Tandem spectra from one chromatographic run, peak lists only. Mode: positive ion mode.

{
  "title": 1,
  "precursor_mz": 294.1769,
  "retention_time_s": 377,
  "mz": [105.067,117.066,129.067,155.081,179.081,191.080,192.083,205.094,218.103,233.125],
  "intensity": [49,66,24,30,29,90,37,57,75,100]
}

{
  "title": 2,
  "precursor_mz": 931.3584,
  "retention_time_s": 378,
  "mz": [229.142,455.191,477.176,477.317,478.175,479.190,495.183,496.188,519.215,702.253],
  "intensity": [6,6,100,6,38,11,20,6,6,6]
}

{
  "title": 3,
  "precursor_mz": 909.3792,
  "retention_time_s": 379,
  "mz": [151.069,245.106,247.090,353.160,395.178,413.182,414.186,437.185,455.194,456.197],
  "intensity": [11,9,12,9,16,28,10,12,100,32]
}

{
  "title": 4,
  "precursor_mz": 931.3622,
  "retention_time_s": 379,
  "mz": [395.165,443.204,455.199,456.193,475.230,477.175,478.178,479.169,495.193,496.184],
  "intensity": [8,8,12,8,8,100,34,11,12,8]
}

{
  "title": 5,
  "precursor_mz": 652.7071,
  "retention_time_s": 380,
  "mz": [129.101,183.113,228.136,228.163,229.115,242.188,311.168,375.222,499.292,500.290],
  "intensity": [100,28,37,29,25,26,38,46,33,26]
}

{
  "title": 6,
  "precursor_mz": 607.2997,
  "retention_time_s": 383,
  "mz": [148.072,166.081,180.096,291.162,303.158,304.165,305.139,411.191,412.212,509.155],
  "intensity": [34,100,76,49,34,17,23,60,22,31]
}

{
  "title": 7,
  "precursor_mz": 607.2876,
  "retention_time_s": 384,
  "mz": [148.069,149.079,166.080,180.094,273.149,291.156,292.166,303.163,411.176,429.199],
  "intensity": [25,9,100,26,31,28,9,10,10,8]
}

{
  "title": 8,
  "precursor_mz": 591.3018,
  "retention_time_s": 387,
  "mz": [281.217,343.158,344.164,395.213,413.224,467.230,493.184,494.167,511.194,591.302],
  "intensity": [19,100,26,29,30,21,23,17,25,31]
}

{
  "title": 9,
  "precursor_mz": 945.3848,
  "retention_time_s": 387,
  "mz": [116.068,136.073,221.124,237.118,242.156,481.254,490.253,720.825,854.060,908.848],
  "intensity": [84,35,20,100,25,19,21,17,18,18]
}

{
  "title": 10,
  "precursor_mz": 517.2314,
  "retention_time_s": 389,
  "mz": [157.096,185.090,199.107,227.101,237.122,245.111,351.190,361.167,379.180,397.193],
  "intensity": [41,100,57,36,43,58,49,36,41,37]
}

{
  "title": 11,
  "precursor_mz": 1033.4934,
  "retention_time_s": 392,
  "mz": [245.120,246.122,351.198,397.207,403.197,411.220,415.220,439.217,517.249,518.255],
  "intensity": [35,18,27,22,23,17,23,34,100,41]
}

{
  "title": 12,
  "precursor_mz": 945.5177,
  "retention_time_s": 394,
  "mz": [238.131,429.268,430.277,447.282,448.278,451.216,479.212,539.235,540.240,541.239],
  "intensity": [3,16,9,5,3,3,5,100,37,9]
}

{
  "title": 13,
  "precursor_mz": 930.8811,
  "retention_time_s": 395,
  "mz": [116.067,120.077,136.071,143.117,199.172,221.127,229.149,237.118,238.121,265.111],
  "intensity": [57,51,35,22,15,14,36,100,26,18]
}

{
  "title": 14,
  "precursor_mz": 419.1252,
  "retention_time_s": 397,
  "mz": [179.016,230.117,299.137,346.068,374.037,389.078,390.083,404.099,405.113,419.125],
  "intensity": [10,11,12,11,14,100,25,20,10,31]
}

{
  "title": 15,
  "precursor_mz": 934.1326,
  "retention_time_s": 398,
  "mz": [116.069,120.079,136.071,192.099,201.125,229.152,237.119,238.122,260.196,265.111],
  "intensity": [90,20,39,37,21,58,100,22,20,79]
}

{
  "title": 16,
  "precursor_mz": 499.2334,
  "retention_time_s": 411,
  "mz": [185.096,211.112,217.085,237.126,249.126,291.172,319.168,335.174,351.189,379.189],
  "intensity": [91,62,70,71,65,64,63,79,67,100]
}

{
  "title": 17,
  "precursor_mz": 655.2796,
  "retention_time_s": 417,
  "mz": [123.044,166.088,202.082,265.036,299.147,345.206,346.211,494.170,642.325,655.276],
  "intensity": [10,7,7,7,9,17,8,8,7,100]
}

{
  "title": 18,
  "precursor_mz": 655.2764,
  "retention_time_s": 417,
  "mz": [159.070,176.072,177.112,254.138,270.099,303.160,341.151,344.823,345.195,655.271],
  "intensity": [16,13,14,13,14,15,13,12,13,100]
}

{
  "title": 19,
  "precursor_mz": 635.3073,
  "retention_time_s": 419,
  "mz": [180.102,301.153,303.168,343.127,345.144,346.142,347.149,349.179,359.167,510.217],
  "intensity": [30,13,10,10,100,32,15,10,9,35]
}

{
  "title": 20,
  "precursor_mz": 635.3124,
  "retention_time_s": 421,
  "mz": [147.120,175.149,180.103,201.138,250.107,303.173,304.183,345.145,346.148,510.225],
  "intensity": [16,17,23,11,14,17,13,100,17,36]
}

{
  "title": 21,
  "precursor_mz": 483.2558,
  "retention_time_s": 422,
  "mz": [103.038,162.114,163.116,164.121,190.013,322.150,327.201,340.159,424.184,425.190],
  "intensity": [5,100,17,2,2,6,2,6,12,4]
}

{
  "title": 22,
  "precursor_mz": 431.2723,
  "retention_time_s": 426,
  "mz": [145.099,147.079,171.080,173.092,209.096,223.107,265.155,356.259,413.218,431.273],
  "intensity": [8,18,13,11,7,20,8,8,9,100]
}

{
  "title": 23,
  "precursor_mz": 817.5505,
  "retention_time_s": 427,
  "mz": [213.158,227.132,245.136,261.172,355.250,355.316,356.251,357.252,373.260,374.262],
  "intensity": [5,5,5,6,100,5,28,6,49,14]
}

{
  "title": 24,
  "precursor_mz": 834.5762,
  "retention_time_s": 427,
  "mz": [259.157,337.241,338.241,355.250,356.252,373.258,374.264,391.268,426.305,431.262],
  "intensity": [6,6,5,100,15,90,26,11,35,9]
}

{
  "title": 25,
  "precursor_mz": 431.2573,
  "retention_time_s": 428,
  "mz": [147.075,171.074,173.088,225.118,226.125,227.133,263.132,265.148,277.148,431.256],
  "intensity": [100,34,77,39,35,25,21,29,25,21]
}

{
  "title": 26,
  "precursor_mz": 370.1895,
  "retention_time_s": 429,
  "mz": [105.066,132.007,145.094,199.137,213.155,239.169,254.193,264.168,310.173,355.249],
  "intensity": [27,75,37,23,23,24,36,24,23,100]
}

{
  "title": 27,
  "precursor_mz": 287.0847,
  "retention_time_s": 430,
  "mz": [109.068,118.039,133.061,137.059,151.034,153.015,153.043,154.019,161.055,287.084],
  "intensity": [4,5,25,5,5,100,7,11,47,18]
}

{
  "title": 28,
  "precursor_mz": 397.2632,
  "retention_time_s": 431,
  "mz": [109.101,115.958,133.970,147.112,159.116,187.146,189.162,357.266,358.277,397.260],
  "intensity": [14,21,22,20,16,16,15,17,31,100]
}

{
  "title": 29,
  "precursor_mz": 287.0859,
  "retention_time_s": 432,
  "mz": [111.980,121.066,133.062,153.016,154.017,155.023,161.057,162.060,269.074,287.089],
  "intensity": [3,4,15,100,6,4,40,7,5,10]
}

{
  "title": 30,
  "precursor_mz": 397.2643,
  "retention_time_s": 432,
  "mz": [119.083,153.088,161.095,161.133,173.125,207.140,297.117,357.279,359.246,397.266],
  "intensity": [26,15,18,22,16,16,18,21,16,100]
}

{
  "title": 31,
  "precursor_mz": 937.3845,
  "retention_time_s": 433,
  "mz": [120.073,130.061,131.064,159.084,200.135,255.141,272.166,273.168,300.164,301.150],
  "intensity": [31,26,21,60,19,47,100,35,76,23]
}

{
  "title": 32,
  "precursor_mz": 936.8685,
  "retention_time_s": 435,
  "mz": [120.075,188.134,255.142,272.164,273.167,300.156,357.257,420.188,664.236,714.261],
  "intensity": [21,23,51,100,28,58,24,23,24,22]
}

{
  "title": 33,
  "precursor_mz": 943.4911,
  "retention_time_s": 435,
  "mz": [141.015,205.147,215.165,357.266,358.271,423.344,424.344,441.353,442.359,476.304],
  "intensity": [14,12,15,100,27,37,15,30,23,12]
}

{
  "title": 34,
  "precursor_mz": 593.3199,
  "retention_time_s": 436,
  "mz": [124.071,180.097,181.100,303.163,304.168,343.156,344.161,468.239,511.192,591.326],
  "intensity": [5,100,10,56,15,15,9,12,6,8]
}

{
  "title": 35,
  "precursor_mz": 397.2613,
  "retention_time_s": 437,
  "mz": [105.064,145.099,147.111,171.117,173.129,201.159,241.187,251.167,381.301,397.257],
  "intensity": [43,29,37,25,25,24,37,22,47,100]
}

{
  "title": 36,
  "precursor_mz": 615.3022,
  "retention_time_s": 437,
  "mz": [146.053,190.081,202.079,281.159,313.144,314.149,325.144,326.146,490.221,615.297],
  "intensity": [13,16,46,12,100,11,38,11,11,35]
}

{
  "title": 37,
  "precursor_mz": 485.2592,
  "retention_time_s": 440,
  "mz": [98.982,103.039,149.131,162.109,163.110,164.110,342.168,357.272,426.180,427.189],
  "intensity": [4,6,4,100,12,4,6,4,16,4]
}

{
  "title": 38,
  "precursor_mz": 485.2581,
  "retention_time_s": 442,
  "mz": [118.086,162.110,163.115,342.167,409.166,413.308,426.192,427.176,428.191,468.315],
  "intensity": [12,100,10,8,10,8,15,9,9,8]
}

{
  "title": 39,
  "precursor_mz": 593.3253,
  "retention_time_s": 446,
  "mz": [124.074,164.068,180.100,181.102,303.166,304.168,343.159,344.165,468.244,469.248],
  "intensity": [9,2,100,11,45,9,10,9,7,3]
}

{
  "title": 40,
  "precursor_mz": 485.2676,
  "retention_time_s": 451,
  "mz": [102.091,103.040,162.112,163.117,241.122,278.156,324.164,342.175,426.193,427.199],
  "intensity": [3,4,100,11,3,3,8,2,15,3]
}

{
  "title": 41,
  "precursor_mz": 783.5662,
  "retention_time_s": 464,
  "mz": [247.162,337.250,339.260,340.264,355.254,357.272,358.279,373.265,375.276,391.275],
  "intensity": [11,19,27,11,39,100,26,29,24,11]
}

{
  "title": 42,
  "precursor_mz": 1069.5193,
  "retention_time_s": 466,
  "mz": [127.033,145.043,217.183,405.328,406.339,423.345,424.349,549.359,567.381,568.375],
  "intensity": [15,28,11,23,13,100,40,11,12,14]
}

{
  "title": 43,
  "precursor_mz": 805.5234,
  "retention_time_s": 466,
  "mz": [129.092,193.103,279.221,371.104,413.246,414.251,415.267,416.267,446.834,485.191],
  "intensity": [18,15,15,15,29,17,100,37,17,17]
}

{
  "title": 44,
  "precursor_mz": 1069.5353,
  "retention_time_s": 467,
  "mz": [145.046,147.063,205.152,217.191,405.341,423.352,424.354,425.365,567.400,599.380],
  "intensity": [28,13,15,19,23,100,47,14,13,15]
}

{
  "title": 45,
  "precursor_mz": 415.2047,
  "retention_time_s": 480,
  "mz": [102.045,107.083,117.066,119.083,120.087,133.064,135.080,159.114,313.205,413.261],
  "intensity": [6,6,6,100,15,6,24,6,5,5]
}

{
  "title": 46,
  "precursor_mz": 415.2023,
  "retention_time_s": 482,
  "mz": [91.052,103.049,107.083,108.084,119.083,120.086,121.096,135.080,215.183,273.214],
  "intensity": [4,4,21,5,100,12,4,15,5,7]
}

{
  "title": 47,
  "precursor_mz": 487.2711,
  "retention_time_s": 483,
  "mz": [133.062,135.042,138.054,162.108,181.104,280.161,313.121,326.178,351.139,428.196],
  "intensity": [10,9,10,100,11,12,9,13,10,18]
}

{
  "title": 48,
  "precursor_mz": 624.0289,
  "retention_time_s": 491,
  "mz": [331.960,393.968,415.970,475.989,477.987,540.005,541.007,558.014,622.029,624.032],
  "intensity": [4,6,5,4,7,16,3,5,100,4]
}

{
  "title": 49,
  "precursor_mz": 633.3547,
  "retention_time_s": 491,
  "mz": [131.087,135.116,143.084,144.100,164.035,171.120,183.120,372.198,472.333,633.354],
  "intensity": [21,18,14,18,17,21,17,15,16,100]
}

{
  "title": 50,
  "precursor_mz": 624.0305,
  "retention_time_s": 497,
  "mz": [393.970,415.980,455.993,475.996,477.989,540.005,541.001,558.021,622.030,624.036],
  "intensity": [4,5,3,3,5,12,2,5,100,3]
}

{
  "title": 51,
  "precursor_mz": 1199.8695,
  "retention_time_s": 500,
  "mz": [415.284,416.286,417.290,433.293,434.296,807.578,808.580,809.580],
  "intensity": [100,27,3,14,4,13,10,3]
}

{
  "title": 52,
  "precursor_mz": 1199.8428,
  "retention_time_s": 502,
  "mz": [413.255,414.258,415.273,416.276,417.278,433.281,434.284,807.555,808.559,809.561],
  "intensity": [2,1,100,26,6,14,6,13,7,1]
}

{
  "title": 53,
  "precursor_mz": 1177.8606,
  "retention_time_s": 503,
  "mz": [339.260,357.270,358.273,359.274,375.280,376.283,394.291,767.562,785.570,786.588],
  "intensity": [8,100,26,8,16,7,3,3,17,5]
}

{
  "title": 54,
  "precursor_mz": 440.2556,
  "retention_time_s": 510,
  "mz": [149.095,151.070,151.104,155.002,268.252,299.241,300.248,301.250,339.692,341.220],
  "intensity": [8,9,9,8,21,100,22,10,9,9]
}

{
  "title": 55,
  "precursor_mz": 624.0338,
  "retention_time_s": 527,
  "mz": [331.954,393.971,455.988,457.985,475.992,477.987,540.002,558.016,622.028,624.030],
  "intensity": [3,5,4,3,3,5,13,7,100,4]
}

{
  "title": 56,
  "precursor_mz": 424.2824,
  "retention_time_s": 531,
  "mz": [142.030,155.008,252.267,253.271,270.281,271.278,331.224,350.249,351.250,424.282],
  "intensity": [6,8,100,16,18,6,5,10,5,8]
}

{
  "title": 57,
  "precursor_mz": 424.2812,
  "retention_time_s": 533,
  "mz": [98.983,142.027,155.010,252.267,253.270,270.279,271.279,350.241,407.274,424.280],
  "intensity": [5,6,7,100,16,16,7,9,5,5]
}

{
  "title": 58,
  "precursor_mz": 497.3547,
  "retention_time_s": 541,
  "mz": [98.984,107.082,125.002,155.010,173.027,184.073,185.076,313.272,326.263,497.358],
  "intensity": [6,6,11,8,8,100,17,32,16,26]
}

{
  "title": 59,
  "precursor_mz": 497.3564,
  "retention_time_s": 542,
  "mz": [124.998,155.010,173.017,184.072,185.075,189.164,313.269,314.277,437.207,497.359],
  "intensity": [16,12,14,100,9,12,34,17,16,25]
}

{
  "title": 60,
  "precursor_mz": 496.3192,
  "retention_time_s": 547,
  "mz": [104.103,124.995,166.054,184.066,185.068,258.097,313.259,478.310,479.311,496.319],
  "intensity": [17,6,2,100,7,3,5,4,2,12]
}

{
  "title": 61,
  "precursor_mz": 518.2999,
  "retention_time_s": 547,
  "mz": [104.101,140.061,146.976,184.061,313.260,415.207,459.229,460.233,461.240,518.302],
  "intensity": [24,14,25,18,28,8,100,27,9,20]
}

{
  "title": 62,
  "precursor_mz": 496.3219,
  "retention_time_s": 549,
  "mz": [104.103,124.995,166.056,184.067,185.069,258.100,313.262,478.311,479.309,496.319],
  "intensity": [23,9,2,100,7,3,6,5,2,15]
}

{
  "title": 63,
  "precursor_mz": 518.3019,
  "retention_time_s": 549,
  "mz": [104.103,146.976,162.945,184.065,313.260,459.231,460.232,461.233,478.309,518.301],
  "intensity": [24,14,5,5,19,100,24,9,5,17]
}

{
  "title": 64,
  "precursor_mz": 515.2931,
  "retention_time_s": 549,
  "mz": [104.103,105.105,146.977,173.129,239.214,313.262,314.257,459.231,460.236,485.766],
  "intensity": [61,11,32,10,11,35,10,100,17,13]
}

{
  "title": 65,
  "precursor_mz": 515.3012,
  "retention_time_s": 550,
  "mz": [104.105,140.064,146.977,184.069,311.178,313.265,314.265,459.236,478.315,513.339],
  "intensity": [34,9,16,11,9,17,10,100,8,10]
}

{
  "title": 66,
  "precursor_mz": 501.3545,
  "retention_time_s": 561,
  "mz": [104.103,146.980,184.069,339.280,407.191,445.268,446.270,459.245,499.363,501.352],
  "intensity": [12,18,10,10,14,79,11,10,12,100]
}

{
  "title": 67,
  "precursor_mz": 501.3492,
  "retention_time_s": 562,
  "mz": [104.108,146.980,441.247,445.271,446.267,457.205,459.086,499.368,499.387,501.354],
  "intensity": [28,24,13,87,13,15,12,16,14,100]
}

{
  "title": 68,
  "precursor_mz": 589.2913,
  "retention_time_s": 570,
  "mz": [180.098,271.140,299.133,299.182,300.131,301.142,303.166,335.201,464.205,465.215],
  "intensity": [61,10,100,11,26,18,20,10,19,18]
}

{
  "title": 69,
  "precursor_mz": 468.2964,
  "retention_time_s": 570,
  "mz": [119.048,125.129,135.111,155.003,296.284,298.309,327.283,328.286,345.162,401.172],
  "intensity": [12,12,12,23,27,12,100,19,12,18]
}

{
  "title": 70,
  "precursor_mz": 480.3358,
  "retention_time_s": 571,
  "mz": [104.105,124.997,165.087,166.057,181.020,184.069,205.122,240.097,425.334,480.332],
  "intensity": [65,42,28,32,19,100,18,30,19,65]
}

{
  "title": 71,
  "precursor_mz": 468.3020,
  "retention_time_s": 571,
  "mz": [109.098,155.011,220.117,229.188,289.138,296.293,325.296,327.287,328.282,361.242],
  "intensity": [15,18,12,11,11,27,12,100,31,12]
}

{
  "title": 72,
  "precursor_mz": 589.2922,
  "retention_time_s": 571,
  "mz": [180.096,271.134,297.109,299.135,300.137,301.146,303.165,334.172,354.687,464.210],
  "intensity": [50,10,9,100,22,38,28,9,9,10]
}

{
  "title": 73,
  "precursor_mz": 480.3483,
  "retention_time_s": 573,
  "mz": [104.106,107.088,124.999,165.091,166.062,181.024,184.075,203.106,203.176,480.345],
  "intensity": [87,25,60,58,28,24,100,30,23,66]
}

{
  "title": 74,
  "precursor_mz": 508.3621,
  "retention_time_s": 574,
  "mz": [104.103,105.107,124.997,166.055,184.068,185.068,337.261,339.279,341.220,508.362],
  "intensity": [90,8,29,10,100,8,8,7,5,41]
}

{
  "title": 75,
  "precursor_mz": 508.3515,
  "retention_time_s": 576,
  "mz": [98.981,104.101,105.103,124.994,166.054,184.063,185.066,339.276,355.206,508.350],
  "intensity": [4,86,7,27,8,100,6,4,3,73]
}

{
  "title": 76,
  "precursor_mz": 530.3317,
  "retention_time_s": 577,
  "mz": [91.031,98.125,104.102,146.972,164.058,184.060,471.258,472.269,473.235,530.328],
  "intensity": [15,13,32,18,13,19,100,21,16,35]
}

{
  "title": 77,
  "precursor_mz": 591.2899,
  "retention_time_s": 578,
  "mz": [180.094,181.098,299.123,300.126,301.140,302.142,303.155,304.157,464.189,466.210],
  "intensity": [49,9,25,7,100,25,23,8,9,12]
}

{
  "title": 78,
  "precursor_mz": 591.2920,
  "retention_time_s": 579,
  "mz": [180.094,181.096,284.136,299.126,300.131,301.140,302.145,303.155,464.202,466.216],
  "intensity": [59,10,9,31,14,100,33,21,8,11]
}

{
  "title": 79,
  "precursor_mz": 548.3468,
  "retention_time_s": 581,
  "mz": [104.102,105.105,124.993,184.066,185.066,258.102,366.275,493.979,530.337,548.347],
  "intensity": [24,11,7,100,6,8,5,4,6,18]
}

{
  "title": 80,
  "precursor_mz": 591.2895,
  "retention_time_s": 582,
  "mz": [124.066,166.077,180.094,181.096,299.127,301.141,302.145,303.155,304.162,466.210],
  "intensity": [9,7,43,9,10,100,29,18,6,13]
}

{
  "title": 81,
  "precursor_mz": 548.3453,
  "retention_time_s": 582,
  "mz": [104.101,159.117,181.100,184.065,185.071,343.208,365.291,409.322,530.329,548.351],
  "intensity": [25,5,5,100,5,7,7,6,10,25]
}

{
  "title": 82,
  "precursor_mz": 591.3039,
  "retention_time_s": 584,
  "mz": [180.097,181.100,273.150,293.201,299.128,301.147,302.151,303.163,466.225,468.236],
  "intensity": [35,8,5,5,6,100,22,18,11,3]
}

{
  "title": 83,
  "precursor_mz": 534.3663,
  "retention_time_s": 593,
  "mz": [104.102,109.096,124.994,166.059,184.064,185.067,257.214,335.167,353.186,534.369],
  "intensity": [100,9,35,11,69,11,11,10,15,45]
}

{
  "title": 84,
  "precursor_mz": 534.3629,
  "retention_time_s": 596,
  "mz": [104.102,105.106,124.994,163.115,184.061,185.060,195.125,298.912,335.181,534.362],
  "intensity": [100,23,32,16,80,23,22,17,16,82]
}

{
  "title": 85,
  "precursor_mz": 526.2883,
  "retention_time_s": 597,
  "mz": [98.979,106.043,155.002,173.013,184.063,185.071,267.248,341.288,342.291,354.283],
  "intensity": [12,6,18,20,73,8,7,100,23,17]
}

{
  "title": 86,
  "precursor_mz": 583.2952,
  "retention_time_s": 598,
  "mz": [155.003,164.912,183.028,301.127,302.130,303.130,304.140,307.211,317.048,341.293],
  "intensity": [39,15,11,100,96,39,11,13,13,12]
}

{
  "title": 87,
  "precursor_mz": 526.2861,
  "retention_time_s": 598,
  "mz": [98.978,155.001,173.011,184.063,267.252,341.286,341.343,342.289,354.282,421.243],
  "intensity": [10,20,10,36,7,100,6,35,11,7]
}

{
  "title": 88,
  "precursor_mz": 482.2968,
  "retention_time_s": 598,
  "mz": [125.088,155.006,191.170,195.019,223.167,299.117,310.294,311.296,341.285,342.288],
  "intensity": [9,14,12,10,11,9,25,14,100,45]
}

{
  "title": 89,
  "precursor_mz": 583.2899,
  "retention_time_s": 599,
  "mz": [140.060,155.004,163.140,254.128,279.112,301.125,302.127,303.132,307.206,341.292],
  "intensity": [15,58,15,14,15,100,65,22,15,17]
}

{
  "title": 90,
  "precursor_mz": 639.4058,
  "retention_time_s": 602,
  "mz": [135.077,145.100,158.976,159.122,185.146,237.116,299.130,355.150,553.354,639.409],
  "intensity": [12,12,12,13,12,12,14,12,12,100]
}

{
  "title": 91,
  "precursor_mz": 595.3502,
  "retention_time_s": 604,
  "mz": [124.109,140.062,178.994,301.126,302.137,319.209,320.211,331.020,439.185,595.349],
  "intensity": [15,22,15,31,20,100,22,17,13,87]
}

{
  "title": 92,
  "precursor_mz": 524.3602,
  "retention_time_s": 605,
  "mz": [98.982,104.105,155.006,173.016,184.069,185.072,341.296,342.300,354.292,506.348],
  "intensity": [7,18,11,7,100,14,46,10,10,6]
}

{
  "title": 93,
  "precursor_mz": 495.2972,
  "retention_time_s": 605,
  "mz": [97.102,98.982,104.106,136.092,154.155,155.006,155.045,166.090,173.017,314.278],
  "intensity": [13,59,14,13,13,100,12,19,36,12]
}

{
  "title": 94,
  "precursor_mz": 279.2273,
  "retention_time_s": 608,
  "mz": [121.028,136.926,137.135,149.021,150.026,171.037,184.076,186.127,233.115,266.164],
  "intensity": [11,6,4,100,14,4,6,4,4,5]
}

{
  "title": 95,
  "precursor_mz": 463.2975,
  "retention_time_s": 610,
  "mz": [124.117,127.017,155.008,183.034,261.049,294.311,337.270,357.239,461.222,463.295],
  "intensity": [9,14,12,18,9,12,14,10,9,100]
}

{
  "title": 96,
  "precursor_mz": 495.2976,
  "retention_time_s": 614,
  "mz": [98.981,140.063,155.006,165.085,173.014,257.093,339.209,358.231,435.181,455.291],
  "intensity": [12,18,100,31,18,13,19,14,12,13]
}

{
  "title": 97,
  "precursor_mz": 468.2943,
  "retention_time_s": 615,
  "mz": [140.050,154.993,294.284,295.291,295.725,312.295,327.305,339.186,357.200,466.281],
  "intensity": [15,24,100,29,14,16,15,34,21,23]
}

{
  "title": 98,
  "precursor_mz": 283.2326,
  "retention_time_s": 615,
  "mz": [95.076,97.055,97.090,107.074,109.091,121.088,135.102,149.116,163.129,177.145],
  "intensity": [49,39,48,92,53,75,100,71,43,38]
}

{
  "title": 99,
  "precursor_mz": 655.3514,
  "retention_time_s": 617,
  "mz": [335.119,336.124,337.127,338.131,353.134,354.133,355.135,356.138,373.141,655.344],
  "intensity": [13,6,81,17,9,5,100,22,6,6]
}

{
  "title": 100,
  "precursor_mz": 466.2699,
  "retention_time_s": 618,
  "mz": [154.990,294.277,295.281,296.282,312.286,313.286,392.244,393.245,448.258,466.270],
  "intensity": [7,100,31,3,30,3,8,4,8,10]
}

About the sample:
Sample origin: Homo sapiens
Mass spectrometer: maXis
Preparation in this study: C18 reversed-phase LC-MS/MS, positive polarity, maXis instrument.
Material: stool
Method: C18 LC-MS/MS, positive mode, maXis
Clinical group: inflammatory bowel disease
Data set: IBD Biobank Stool Samples - C18-LC-MS/MS Positive Polarity
